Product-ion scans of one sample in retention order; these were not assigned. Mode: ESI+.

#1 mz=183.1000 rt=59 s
strong (>30%): 183.098
medium (5-30%): 97.969 155.067 158.970 159.968 163.943 165.095 167.107 174.075 176.998 177.985

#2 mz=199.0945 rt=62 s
strong (>30%): 199.094
medium (5-30%): 109.058 113.962 123.046 125.058 127.077 139.076 139.101 140.071 157.993

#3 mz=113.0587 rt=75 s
strong (>30%): 113.060
medium (5-30%): 95.050

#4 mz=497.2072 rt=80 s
strong (>30%): 337.102 338.107
medium (5-30%): 135.056 143.087 143.104 167.067 168.074 183.096 184.100 196.070 233.172 249.102 263.111 267.158 335.185 337.072 337.153 337.179 338.053 343.166 415.068 447.141 458.899 461.047 468.186

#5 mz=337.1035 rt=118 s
strong (>30%): 337.107
medium (5-30%): 92.988 120.080 140.999 177.091 180.064 181.085 188.176 201.113 203.004 206.120 221.078 227.046 279.135 301.201 303.050 313.137 318.179 321.053

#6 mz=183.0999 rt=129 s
strong (>30%): 109.060 123.051 123.077 131.982 141.084 147.079 159.971 165.097 166.091 167.073 167.102 170.983

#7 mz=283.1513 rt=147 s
strong (>30%): 283.149
medium (5-30%): 98.134 99.042 105.034 107.087 109.052 121.029 123.070 123.119 127.075 129.953 155.055 161.061 161.094 167.109 168.107 168.807 169.055 183.100 183.125 189.091 197.195 205.117 209.115 229.075 235.060 241.067 249.152 251.193 265.118 265.142 266.139 267.153 269.094 269.924 281.128

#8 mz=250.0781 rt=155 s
strong (>30%): 101.058 105.030 107.048 117.087 133.050 158.991 175.033 182.999 189.089 193.066 203.015 205.129 213.114 213.944 232.097 233.129 234.134 235.201 237.034
medium (5-30%): 245.129

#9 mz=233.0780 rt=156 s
strong (>30%): 230.065 233.078
medium (5-30%): 88.039 157.118 169.100 175.075 181.130 216.998 217.110

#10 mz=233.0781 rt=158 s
strong (>30%): 233.079
medium (5-30%): 96.089 123.081 124.955 143.105 149.100 153.092 154.092 161.079 168.107 177.091 189.108 191.082 197.080 197.114 202.082 215.125 216.095
weak (<5%): 194.092

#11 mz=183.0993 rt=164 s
strong (>30%): 126.047 183.098
medium (5-30%): 81.071 85.065 95.089 109.062 127.041 137.061 141.963 157.008 159.969 165.092 167.102

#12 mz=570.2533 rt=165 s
strong (>30%): 181.048 189.089 219.102 237.110 343.108
medium (5-30%): 149.056 167.065 182.048 199.059 201.093 209.083 212.080 220.106 221.077 225.078 228.099 235.006 238.115 249.117 267.082 268.161 279.134 283.134 296.141 311.177 325.083 325.194 337.103 342.181 346.656 347.086 351.165 369.126 437.211 461.106 555.188

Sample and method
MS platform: maXis
Method: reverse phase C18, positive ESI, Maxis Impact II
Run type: blank
Data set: Lululemon clothes study
MassIVE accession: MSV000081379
